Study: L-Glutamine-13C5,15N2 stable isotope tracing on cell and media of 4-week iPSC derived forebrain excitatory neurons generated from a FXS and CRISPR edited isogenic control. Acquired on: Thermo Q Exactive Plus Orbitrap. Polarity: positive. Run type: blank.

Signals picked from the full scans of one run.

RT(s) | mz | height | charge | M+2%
359 | 290.123 | 6.6e4 | - | -
360 | 318.095 | 7.6e5 | 1 | -
360 | 184.072 | 7.2e5 | 1 | -
360 | 182.079 | 2.3e5 | - | -
360 | 562.202 | 1.6e5 | - | -
360 | 330.118 | 1.3e5 | - | -
360 | 523.230 | 1.3e5 | - | -
360 | 227.111 | 8.0e4 | - | -
360 | 358.116 | 7.6e4 | - | -
360 | 584.183 | 6.3e4 | - | -
361 | 513.209 | 2.5e5 | - | -
363 | 145.097 | 3.0e5 | - | -
363 | 214.083 | 2.5e5 | - | -
363 | 273.051 | 1.6e5 | - | -
363 | 237.091 | 1.4e5 | - | -
363 | 163.133 | 9.6e4 | - | -
363 | 340.077 | 7.3e4 | - | -
364 | 283.070 | 6.4e5 | - | -
364 | 324.103 | 3.4e5 | - | -
366 | 436.342 | 6.1e4 | - | -
367 | 194.081 | 8.8e4 | - | -
367 | 181.097 | 7.1e4 | - | -
367 | 117.066 | 7.1e4 | - | -
367 | 236.149 | 6.1e4 | - | -
367 | 97.085 | 5.7e4 | - | -
369 | 323.062 | 8.9e4 | - | -
369 | 161.096 | 6.2e4 | - | -
369 | 270.218 | 4.8e4 | - | -
370 | 101.116 | 9.1e4 | - | -
370 | 227.086 | 7.9e4 | - | -
370 | 455.185 | 6.6e4 | - | -
370 | 168.102 | 4.4e4 | - | -
372 | 128.954 | 5.3e5 | - | -
372 | 125.071 | 4.5e5 | - | -
372 | 144.928 | 1.1e5 | - | -
372 | 166.065 | 7.9e4 | - | -
372 | 183.078 | 6.3e4 | - | -
373 | 124.087 | 3.1e5 | - | -
373 | 264.108 | 9.7e4 | - | -
373 | 152.082 | 9.0e4 | - | -
